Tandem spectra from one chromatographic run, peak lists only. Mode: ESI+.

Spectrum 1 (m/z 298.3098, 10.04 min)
- 94.937 = 109
- 96.081 = 124
- 127.136 = 108
- 163.117 = 106
- 177.121 = 161
- 184.115 = 96
- 188.107 = 124
- 201.118 = 96
- 211.105 = 121
- 241.143 = 111
- 242.107 = 113
- 243.135 = 122
- 258.073 = 104
- 298.307 = 1000

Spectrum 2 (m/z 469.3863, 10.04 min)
- 106.065 = 41
- 134.998 = 39
- 158.963 = 41
- 225.113 = 44
- 236.040 = 44
- 238.124 = 38
- 248.020 = 42
- 309.301 = 63
- 375.132 = 36
- 415.319 = 40
- 466.500 = 35
- 467.478 = 40
- 467.539 = 35
- 469.385 = 1000

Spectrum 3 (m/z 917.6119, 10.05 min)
- 259.170 = 213
- 415.172 = 620
- 416.180 = 198
- 471.238 = 686
- 527.299 = 1000
- 528.305 = 254
- 563.226 = 286
- 581.238 = 394
- 619.286 = 280
- 637.301 = 499
- 639.304 = 198
- 693.372 = 214
- 694.362 = 253
- 731.405 = 320

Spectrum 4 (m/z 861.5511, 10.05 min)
- 121.066 = 168
- 149.061 = 214
- 415.174 = 712
- 416.179 = 235
- 471.235 = 703
- 473.239 = 174
- 527.300 = 1000
- 528.307 = 205
- 563.229 = 251
- 582.235 = 301
- 583.380 = 166
- 620.302 = 208
- 794.524 = 176
- 861.561 = 205

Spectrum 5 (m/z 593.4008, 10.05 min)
- 195.061 = 212
- 211.058 = 262
- 213.079 = 497
- 215.072 = 149
- 229.072 = 159
- 367.148 = 159
- 421.254 = 191
- 479.265 = 319
- 482.275 = 172
- 533.373 = 327
- 534.393 = 281
- 535.325 = 170
- 591.385 = 833
- 593.400 = 1000

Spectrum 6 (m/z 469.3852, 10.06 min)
- 102.090 = 28
- 106.075 = 41
- 149.054 = 39
- 168.183 = 33
- 232.143 = 35
- 259.747 = 34
- 311.693 = 35
- 404.148 = 31
- 418.867 = 31
- 426.181 = 32
- 450.341 = 34
- 466.494 = 29
- 467.500 = 48
- 469.383 = 1000

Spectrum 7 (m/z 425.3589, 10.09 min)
- 106.992 = 68
- 165.127 = 58
- 184.886 = 115
- 186.225 = 46
- 196.188 = 45
- 244.846 = 47
- 247.253 = 50
- 266.081 = 75
- 296.326 = 74
- 297.213 = 46
- 331.335 = 61
- 376.195 = 54
- 421.336 = 46
- 425.360 = 1000

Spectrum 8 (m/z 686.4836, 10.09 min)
- 184.070 = 115
- 205.087 = 491
- 223.092 = 157
- 224.097 = 147
- 233.079 = 317
- 234.148 = 189
- 251.091 = 1000
- 252.093 = 281
- 269.100 = 667
- 270.109 = 196
- 290.139 = 107
- 307.152 = 141
- 308.148 = 200
- 325.163 = 367

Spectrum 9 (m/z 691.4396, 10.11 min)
- 184.076 = 133
- 205.087 = 102
- 233.084 = 76
- 251.091 = 430
- 269.103 = 203
- 270.104 = 122
- 308.150 = 88
- 520.295 = 79
- 579.313 = 79
- 631.415 = 223
- 632.427 = 120
- 688.478 = 139
- 689.480 = 91
- 691.439 = 1000

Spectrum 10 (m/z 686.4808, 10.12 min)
- 189.087 = 98
- 205.087 = 397
- 223.098 = 329
- 233.080 = 312
- 251.092 = 951
- 252.099 = 127
- 269.100 = 1000
- 270.104 = 172
- 307.151 = 193
- 308.146 = 207
- 309.155 = 120
- 325.166 = 319
- 326.168 = 136
- 364.211 = 141

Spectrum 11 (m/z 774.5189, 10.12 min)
- 164.005 = 161
- 184.074 = 1000
- 185.076 = 151
- 241.115 = 74
- 247.097 = 65
- 295.119 = 82
- 334.166 = 96
- 390.283 = 68
- 631.560 = 71
- 717.437 = 78
- 721.475 = 85
- 772.504 = 82
- 772.614 = 131
- 774.511 = 690

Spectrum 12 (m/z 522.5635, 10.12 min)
- 102.088 = 87
- 127.158 = 110
- 162.993 = 98
- 184.888 = 139
- 191.107 = 118
- 284.293 = 98
- 288.090 = 95
- 296.148 = 110
- 381.336 = 93
- 449.246 = 88
- 515.596 = 88
- 520.400 = 88
- 520.586 = 125
- 522.566 = 1000

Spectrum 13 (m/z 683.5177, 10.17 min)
- 100.115 = 179
- 205.085 = 177
- 215.067 = 142
- 251.089 = 346
- 262.140 = 196
- 269.102 = 903
- 280.149 = 157
- 290.128 = 127
- 291.135 = 132
- 307.155 = 141
- 308.147 = 1000
- 309.153 = 182
- 325.164 = 215
- 326.167 = 177

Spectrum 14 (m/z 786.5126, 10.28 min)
- 184.073 = 1000
- 185.075 = 176
- 346.164 = 71
- 364.168 = 43
- 421.242 = 44
- 726.476 = 50
- 784.580 = 91
- 786.510 = 399

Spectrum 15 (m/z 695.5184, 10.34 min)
- 226.958 = 60
- 228.135 = 74
- 245.226 = 55
- 256.132 = 118
- 272.246 = 55
- 274.141 = 156
- 292.151 = 105
- 302.139 = 123
- 303.150 = 67
- 320.148 = 1000
- 321.151 = 293
- 376.216 = 66
- 394.215 = 110
- 394.242 = 62

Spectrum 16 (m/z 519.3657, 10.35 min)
- 155.074 = 25
- 181.048 = 30
- 277.109 = 25
- 284.289 = 31
- 295.117 = 86
- 296.113 = 22
- 318.948 = 23
- 407.238 = 363
- 408.242 = 99
- 409.243 = 22
- 449.229 = 33
- 477.203 = 24
- 493.838 = 23
- 519.366 = 1000

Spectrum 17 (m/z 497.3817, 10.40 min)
- 110.068 = 139
- 135.042 = 117
- 161.133 = 117
- 181.051 = 262
- 182.061 = 160
- 230.122 = 126
- 235.170 = 128
- 242.282 = 124
- 243.290 = 117
- 328.270 = 164
- 379.039 = 130
- 494.565 = 1000
- 495.567 = 736
- 495.656 = 137

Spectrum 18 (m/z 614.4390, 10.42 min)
- 99.119 = 41
- 105.068 = 34
- 135.076 = 33
- 138.059 = 32
- 189.030 = 33
- 221.093 = 34
- 239.096 = 40
- 264.272 = 84
- 390.185 = 63
- 391.194 = 55
- 502.315 = 302
- 503.320 = 102
- 503.378 = 48
- 614.437 = 1000

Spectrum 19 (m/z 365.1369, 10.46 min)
- 94.877 = 469
- 133.099 = 889
- 137.101 = 629
- 184.887 = 531
- 184.984 = 629
- 217.000 = 605
- 219.052 = 556
- 224.085 = 629
- 226.119 = 543
- 240.147 = 1000
- 244.805 = 469
- 283.164 = 531
- 349.325 = 568
- 362.246 = 617

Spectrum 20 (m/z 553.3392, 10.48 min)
- 160.946 = 109
- 243.203 = 105
- 284.816 = 123
- 296.264 = 135
- 296.333 = 109
- 439.203 = 109
- 441.217 = 225
- 442.215 = 107
- 497.279 = 1000
- 497.338 = 150
- 498.288 = 562
- 499.296 = 141
- 550.631 = 850
- 551.646 = 148

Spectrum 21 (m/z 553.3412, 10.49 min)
- 81.068 = 106
- 113.134 = 111
- 142.937 = 125
- 158.963 = 114
- 181.155 = 125
- 229.817 = 107
- 251.734 = 106
- 328.062 = 147
- 441.221 = 275
- 442.216 = 128
- 497.279 = 1000
- 498.284 = 275
- 550.636 = 142
- 551.639 = 239

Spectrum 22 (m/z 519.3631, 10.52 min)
- 120.003 = 408
- 131.946 = 395
- 152.968 = 446
- 191.063 = 369
- 205.194 = 363
- 256.042 = 580
- 270.313 = 433
- 301.164 = 433
- 311.294 = 376
- 354.371 = 439
- 393.222 = 484
- 407.232 = 624
- 480.396 = 408
- 519.361 = 1000

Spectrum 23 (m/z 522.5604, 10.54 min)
- 119.086 = 54
- 191.181 = 54
- 270.276 = 101
- 281.844 = 54
- 285.701 = 51
- 291.191 = 51
- 352.173 = 65
- 374.720 = 55
- 486.005 = 50
- 506.581 = 54
- 519.351 = 69
- 520.381 = 70
- 520.575 = 93
- 522.560 = 1000

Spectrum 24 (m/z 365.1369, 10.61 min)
- 104.897 = 753
- 105.031 = 714
- 133.057 = 727
- 176.072 = 688
- 209.108 = 831
- 227.023 = 675
- 260.081 = 948
- 273.957 = 714
- 277.108 = 805
- 282.317 = 909
- 284.282 = 688
- 285.110 = 870
- 312.315 = 636
- 314.306 = 1000

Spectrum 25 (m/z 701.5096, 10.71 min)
- 121.042 = 99
- 184.073 = 1000
- 185.079 = 91
- 210.943 = 87
- 226.947 = 180
- 301.775 = 96
- 333.180 = 105
- 337.271 = 155
- 339.289 = 92
- 344.929 = 112
- 363.978 = 104
- 461.313 = 113
- 590.365 = 84
- 701.502 = 477

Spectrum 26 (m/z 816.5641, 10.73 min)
- 184.073 = 408
- 188.085 = 218
- 284.123 = 193
- 305.104 = 306
- 323.113 = 1000
- 324.030 = 210
- 324.112 = 232
- 379.174 = 275
- 703.445 = 198
- 756.517 = 261
- 756.621 = 204
- 757.539 = 317
- 814.548 = 201
- 816.555 = 445

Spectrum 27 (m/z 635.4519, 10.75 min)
- 100.112 = 126
- 161.015 = 147
- 221.023 = 132
- 235.092 = 120
- 258.814 = 120
- 283.262 = 120
- 310.303 = 161
- 392.175 = 126
- 401.215 = 122
- 521.339 = 169
- 523.325 = 229
- 524.341 = 155
- 633.432 = 620
- 635.452 = 1000

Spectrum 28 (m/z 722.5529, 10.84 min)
- 184.075 = 147
- 190.108 = 65
- 226.948 = 66
- 246.142 = 75
- 290.136 = 84
- 316.122 = 63
- 336.158 = 62
- 361.272 = 97
- 452.340 = 63
- 458.380 = 61
- 542.507 = 67
- 666.475 = 88
- 720.505 = 104
- 722.559 = 1000

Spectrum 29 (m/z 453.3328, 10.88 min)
- 83.103 = 74
- 110.084 = 69
- 135.000 = 70
- 138.901 = 70
- 140.815 = 58
- 159.803 = 63
- 168.039 = 60
- 184.887 = 65
- 187.037 = 1000
- 188.036 = 102
- 189.049 = 72
- 205.047 = 102
- 206.052 = 67
- 453.332 = 167

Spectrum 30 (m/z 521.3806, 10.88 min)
- 140.900 = 246
- 142.963 = 231
- 155.141 = 560
- 279.074 = 284
- 327.250 = 362
- 328.259 = 310
- 343.214 = 250
- 349.246 = 321
- 355.285 = 530
- 356.291 = 291
- 365.135 = 235
- 377.267 = 302
- 519.398 = 500
- 521.385 = 1000

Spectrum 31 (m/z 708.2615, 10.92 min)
- 184.071 = 252
- 216.917 = 76
- 278.189 = 218
- 445.271 = 78
- 607.383 = 76
- 612.798 = 82
- 667.233 = 1000
- 668.234 = 397
- 669.233 = 521
- 670.238 = 157
- 685.247 = 89
- 686.235 = 81
- 688.237 = 73
- 708.257 = 397

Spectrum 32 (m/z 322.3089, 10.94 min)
- 93.066 = 120
- 97.051 = 180
- 107.058 = 119
- 110.060 = 185
- 117.071 = 122
- 124.073 = 122
- 131.072 = 110
- 136.109 = 104
- 152.109 = 137
- 166.123 = 110
- 213.111 = 149
- 281.114 = 122
- 320.161 = 110
- 322.309 = 1000

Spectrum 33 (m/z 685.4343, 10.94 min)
- 148.090 = 141
- 154.108 = 143
- 219.205 = 150
- 226.948 = 145
- 278.112 = 143
- 295.117 = 256
- 297.086 = 150
- 358.970 = 160
- 382.774 = 145
- 429.081 = 154
- 546.380 = 135
- 553.326 = 154
- 609.369 = 207
- 685.432 = 1000

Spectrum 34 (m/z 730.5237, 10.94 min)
- 184.074 = 919
- 207.104 = 290
- 239.091 = 443
- 255.085 = 322
- 279.086 = 1000
- 294.130 = 310
- 297.097 = 690
- 298.106 = 325
- 307.151 = 287
- 337.276 = 481
- 353.159 = 530
- 354.167 = 296
- 391.281 = 469
- 730.520 = 641

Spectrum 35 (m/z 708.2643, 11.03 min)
- 184.076 = 96
- 629.178 = 125
- 653.197 = 93
- 663.463 = 89
- 667.238 = 1000
- 668.243 = 408
- 669.241 = 417
- 670.234 = 125
- 670.365 = 83
- 685.247 = 176
- 686.250 = 82
- 687.244 = 105
- 705.964 = 83
- 708.272 = 119

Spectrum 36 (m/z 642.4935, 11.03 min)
- 139.074 = 149
- 181.050 = 265
- 207.068 = 257
- 209.083 = 363
- 211.058 = 210
- 213.076 = 1000
- 214.074 = 123
- 225.082 = 138
- 229.066 = 173
- 231.090 = 132
- 235.056 = 229
- 236.062 = 185
- 253.070 = 708
- 254.076 = 148

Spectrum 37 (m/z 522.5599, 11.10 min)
- 80.951 = 107
- 82.943 = 100
- 84.081 = 126
- 90.979 = 109
- 135.002 = 124
- 158.963 = 109
- 163.051 = 100
- 216.926 = 110
- 263.126 = 103
- 291.989 = 128
- 314.359 = 100
- 520.583 = 135
- 520.990 = 131
- 522.564 = 1000

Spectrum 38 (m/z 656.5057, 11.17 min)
- 137.019 = 69
- 179.070 = 191
- 192.139 = 70
- 197.081 = 259
- 198.096 = 71
- 207.066 = 88
- 225.075 = 1000
- 226.076 = 260
- 227.082 = 168
- 227.203 = 88
- 264.116 = 81
- 318.199 = 102
- 477.333 = 70
- 549.346 = 167

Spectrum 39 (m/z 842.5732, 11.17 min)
- 86.094 = 97
- 124.083 = 97
- 176.064 = 91
- 194.070 = 97
- 216.924 = 102
- 280.078 = 97
- 346.160 = 244
- 347.171 = 192
- 359.143 = 94
- 406.066 = 93
- 703.560 = 99
- 782.549 = 100
- 840.716 = 96
- 842.570 = 1000

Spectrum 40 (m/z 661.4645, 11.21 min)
- 161.058 = 38
- 207.065 = 37
- 225.076 = 191
- 226.078 = 56
- 377.188 = 45
- 437.211 = 43
- 489.318 = 61
- 490.316 = 26
- 549.337 = 141
- 550.345 = 27
- 601.444 = 129
- 658.498 = 79
- 659.503 = 49
- 661.464 = 1000

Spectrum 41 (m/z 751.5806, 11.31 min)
- 184.075 = 102
- 216.921 = 78
- 228.133 = 68
- 251.090 = 64
- 256.136 = 69
- 274.141 = 86
- 302.138 = 168
- 320.148 = 1000
- 321.151 = 210
- 338.159 = 99
- 339.156 = 65
- 361.272 = 145
- 688.516 = 96
- 749.527 = 157

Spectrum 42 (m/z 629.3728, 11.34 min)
- 125.133 = 140
- 134.048 = 116
- 158.961 = 186
- 175.035 = 120
- 226.947 = 149
- 295.185 = 120
- 440.204 = 166
- 454.872 = 120
- 496.281 = 140
- 534.595 = 204
- 576.517 = 155
- 626.656 = 322
- 627.665 = 284
- 629.375 = 1000

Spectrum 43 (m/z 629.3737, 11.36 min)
- 104.012 = 48
- 132.985 = 67
- 133.088 = 52
- 148.989 = 56
- 241.100 = 47
- 263.966 = 48
- 287.180 = 53
- 298.034 = 54
- 341.314 = 55
- 497.271 = 69
- 558.484 = 224
- 559.489 = 60
- 626.661 = 67
- 629.374 = 1000

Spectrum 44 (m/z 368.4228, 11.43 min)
- 105.005 = 75
- 151.109 = 106
- 163.008 = 178
- 177.113 = 104
- 184.890 = 112
- 230.133 = 75
- 237.109 = 129
- 271.862 = 93
- 286.327 = 102
- 316.177 = 89
- 324.333 = 147
- 349.198 = 54
- 366.857 = 108
- 368.426 = 1000

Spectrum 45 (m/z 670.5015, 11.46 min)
- 177.082 = 185
- 203.135 = 127
- 205.134 = 115
- 276.116 = 120
- 277.002 = 117
- 277.126 = 122
- 295.129 = 115
- 311.248 = 125
- 334.189 = 111
- 376.974 = 131
- 548.425 = 111
- 558.382 = 151
- 559.373 = 170
- 670.497 = 1000

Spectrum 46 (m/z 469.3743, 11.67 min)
- 58.983 = 621
- 80.952 = 555
- 87.974 = 547
- 90.978 = 876
- 96.087 = 489
- 104.007 = 876
- 135.002 = 482
- 151.094 = 525
- 177.229 = 547
- 184.891 = 525
- 216.919 = 883
- 263.077 = 489
- 467.533 = 679
- 469.375 = 1000

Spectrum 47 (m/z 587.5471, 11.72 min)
- 107.085 = 77
- 111.098 = 74
- 132.984 = 121
- 135.000 = 102
- 200.863 = 72
- 201.178 = 68
- 216.921 = 91
- 233.023 = 103
- 237.014 = 95
- 400.913 = 78
- 422.328 = 71
- 474.307 = 92
- 530.375 = 70
- 587.547 = 1000

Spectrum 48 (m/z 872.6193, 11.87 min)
- 158.968 = 232
- 231.097 = 221
- 248.941 = 221
- 290.707 = 225
- 305.106 = 306
- 316.156 = 229
- 323.110 = 1000
- 362.155 = 258
- 397.191 = 306
- 398.196 = 284
- 454.235 = 251
- 509.309 = 380
- 870.618 = 277
- 872.615 = 938

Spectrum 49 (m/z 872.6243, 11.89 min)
- 77.966 = 244
- 203.104 = 240
- 260.951 = 209
- 323.114 = 1000
- 363.178 = 230
- 365.120 = 324
- 379.175 = 453
- 397.187 = 443
- 399.209 = 244
- 453.251 = 240
- 511.297 = 251
- 810.589 = 237
- 870.614 = 313
- 872.620 = 822

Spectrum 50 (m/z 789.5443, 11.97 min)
- 107.089 = 281
- 184.073 = 359
- 205.091 = 263
- 208.889 = 231
- 209.016 = 231
- 235.097 = 260
- 280.917 = 292
- 321.911 = 267
- 338.165 = 221
- 394.781 = 253
- 574.219 = 217
- 770.104 = 253
- 787.593 = 306
- 789.547 = 1000

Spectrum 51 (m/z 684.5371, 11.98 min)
- 149.055 = 150
- 177.052 = 239
- 195.064 = 266
- 221.042 = 210
- 222.047 = 170
- 226.952 = 183
- 239.055 = 1000
- 257.066 = 269
- 295.117 = 190
- 313.124 = 286
- 369.187 = 150
- 425.248 = 204
- 681.502 = 271
- 684.536 = 199

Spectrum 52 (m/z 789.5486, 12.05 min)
- 184.074 = 100
- 207.098 = 135
- 235.095 = 72
- 261.076 = 63
- 279.086 = 91
- 279.131 = 65
- 280.088 = 70
- 281.091 = 83
- 297.099 = 126
- 354.155 = 78
- 663.503 = 63
- 729.523 = 104
- 787.589 = 95
- 789.549 = 1000

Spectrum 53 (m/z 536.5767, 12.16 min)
- 176.065 = 275
- 216.927 = 284
- 227.956 = 159
- 253.925 = 213
- 268.301 = 213
- 281.296 = 385
- 282.279 = 503
- 283.277 = 257
- 295.882 = 152
- 299.306 = 468
- 311.073 = 157
- 314.047 = 159
- 520.572 = 157
- 536.572 = 1000

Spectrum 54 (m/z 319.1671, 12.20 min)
- 123.092 = 189
- 125.002 = 114
- 169.031 = 175
- 174.100 = 167
- 184.885 = 122
- 213.112 = 181
- 213.137 = 225
- 214.114 = 183
- 215.090 = 119
- 236.104 = 172
- 237.120 = 203
- 278.134 = 336
- 302.125 = 153
- 319.170 = 1000

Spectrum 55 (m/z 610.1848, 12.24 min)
- 223.066 = 222
- 239.095 = 417
- 240.092 = 134
- 285.009 = 375
- 299.062 = 288
- 300.061 = 161
- 355.068 = 1000
- 356.071 = 396
- 357.068 = 208
- 373.075 = 134
- 415.032 = 201
- 418.997 = 347
- 419.998 = 151
- 489.045 = 145

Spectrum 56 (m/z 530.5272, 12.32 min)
- 158.964 = 621
- 165.022 = 269
- 176.038 = 261
- 206.986 = 288
- 208.891 = 360
- 226.952 = 674
- 237.006 = 227
- 245.076 = 239
- 337.121 = 288
- 339.930 = 220
- 357.867 = 242
- 517.534 = 235
- 528.559 = 379
- 530.526 = 1000

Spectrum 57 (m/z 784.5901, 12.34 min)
- 88.066 = 166
- 166.032 = 172
- 184.073 = 808
- 261.077 = 262
- 279.085 = 1000
- 297.095 = 850
- 298.099 = 369
- 307.147 = 170
- 342.872 = 181
- 353.162 = 342
- 465.278 = 293
- 597.493 = 172
- 674.451 = 170
- 782.571 = 170

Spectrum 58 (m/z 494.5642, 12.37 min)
- 132.984 = 141
- 146.019 = 150
- 147.010 = 146
- 152.152 = 127
- 158.970 = 124
- 177.110 = 127
- 233.020 = 249
- 233.065 = 139
- 259.028 = 158
- 267.263 = 122
- 271.974 = 120
- 292.945 = 139
- 438.224 = 139
- 494.563 = 1000

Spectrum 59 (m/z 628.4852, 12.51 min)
- 103.012 = 143
- 107.971 = 177
- 111.069 = 154
- 134.022 = 165
- 147.018 = 145
- 161.044 = 147
- 200.947 = 156
- 205.108 = 158
- 216.947 = 145
- 244.068 = 167
- 255.269 = 154
- 304.988 = 165
- 560.503 = 1000
- 561.502 = 486

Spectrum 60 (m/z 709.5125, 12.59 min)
- 439.202 = 96
- 495.265 = 572
- 496.266 = 244
- 497.278 = 161
- 551.327 = 1000
- 552.332 = 255
- 553.339 = 117
- 607.388 = 637
- 608.393 = 461
- 609.389 = 101
- 639.498 = 161
- 663.450 = 819
- 664.457 = 430
- 665.450 = 96

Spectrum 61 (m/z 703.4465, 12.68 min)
- 183.164 = 121
- 184.073 = 266
- 226.953 = 234
- 322.167 = 123
- 439.195 = 123
- 495.265 = 140
- 495.355 = 129
- 551.332 = 572
- 607.387 = 402
- 663.454 = 321
- 684.848 = 138
- 685.432 = 1000
- 686.455 = 232
- 701.409 = 321

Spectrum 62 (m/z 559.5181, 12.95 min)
- 82.945 = 165
- 87.902 = 180
- 90.978 = 194
- 133.113 = 162
- 134.998 = 180
- 162.928 = 180
- 208.896 = 156
- 216.927 = 551
- 218.913 = 351
- 218.941 = 186
- 226.952 = 481
- 284.119 = 188
- 353.059 = 162
- 559.522 = 1000

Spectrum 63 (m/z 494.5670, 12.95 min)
- 56.895 = 143
- 80.918 = 130
- 102.070 = 130
- 123.942 = 137
- 189.066 = 137
- 208.892 = 205
- 218.920 = 201
- 226.213 = 148
- 233.022 = 271
- 299.037 = 152
- 320.862 = 141
- 321.916 = 137
- 492.545 = 344
- 494.568 = 1000

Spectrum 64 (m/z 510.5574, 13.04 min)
- 90.977 = 177
- 148.007 = 100
- 158.957 = 92
- 188.022 = 99
- 226.260 = 100
- 254.245 = 95
- 254.281 = 117
- 256.259 = 221
- 282.311 = 146
- 284.299 = 106
- 427.335 = 102
- 492.554 = 185
- 508.545 = 1000
- 510.558 = 723

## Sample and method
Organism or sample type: Homo sapiens
Acquired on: maXis
Preparation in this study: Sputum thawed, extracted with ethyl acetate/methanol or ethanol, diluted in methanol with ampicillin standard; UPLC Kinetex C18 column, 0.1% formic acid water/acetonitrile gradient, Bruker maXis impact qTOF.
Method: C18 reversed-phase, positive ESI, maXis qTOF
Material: sputum
Title: Cross Sectional CF Sputum Samples
